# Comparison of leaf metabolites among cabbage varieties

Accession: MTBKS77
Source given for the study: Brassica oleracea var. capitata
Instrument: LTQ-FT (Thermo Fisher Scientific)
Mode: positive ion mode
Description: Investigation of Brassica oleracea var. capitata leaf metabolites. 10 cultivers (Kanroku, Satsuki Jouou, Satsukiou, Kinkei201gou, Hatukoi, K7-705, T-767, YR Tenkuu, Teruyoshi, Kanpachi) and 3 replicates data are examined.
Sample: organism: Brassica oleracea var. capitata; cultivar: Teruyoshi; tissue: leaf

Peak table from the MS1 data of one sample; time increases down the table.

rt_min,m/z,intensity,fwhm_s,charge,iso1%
28.18,142.097,1.0e4,46,-,-
28.22,381.035,3.2e4,14,-,-
28.22,224.185,1.9e4,58,-,-
28.22,378.018,7.3e3,33,-,-
28.22,381.026,6.8e3,60,-,-
28.22,1119.765,6.2e3,20,-,-
28.22,811.461,5.2e3,11,-,-
28.25,241.074,1.1e4,123,-,-
28.25,611.264,7.2e3,32,-,-
28.29,611.276,1.1e4,30,-,-
28.34,540.927,1.1e4,97,-,-
28.45,382.029,2.1e4,21,-,-
28.45,308.000,1.2e4,34,-,-
28.45,235.186,4.6e3,33,-,-
28.49,612.208,2.1e4,192,-,-
28.49,199.029,1.3e4,44,-,-
28.49,239.212,5.5e3,59,-,-
28.52,223.532,9.6e3,35,-,-
28.57,308.000,1.6e4,37,-,-
28.57,1101.764,8.6e3,28,-,-
28.61,609.234,8.6e3,93,-,-
28.61,142.097,8.2e3,14,-,-
28.61,811.440,7.4e3,35,-,-
28.65,834.407,1.5e4,42,-,-
28.65,380.036,1.4e4,18,-,-
28.65,198.185,9.1e3,25,-,-
28.68,224.185,1.7e4,33,-,-
28.68,249.206,1.5e4,26,-,-
28.72,811.902,1.7e4,49,-,-
28.75,1121.730,1.4e4,181,-,-
28.75,1104.705,9.6e3,34,-,-
28.75,726.325,8.2e3,60,-,-
28.81,610.273,2.3e4,113,-,-
28.81,1102.738,7.2e3,28,-,-
28.81,610.200,4.9e3,20,-,-
28.84,1102.624,6.4e3,23,-,-
28.91,249.206,1.5e4,11,-,-
28.91,142.097,1.0e4,21,-,-
28.95,382.029,2.7e4,18,-,-
28.95,198.185,1.5e4,45,-,-
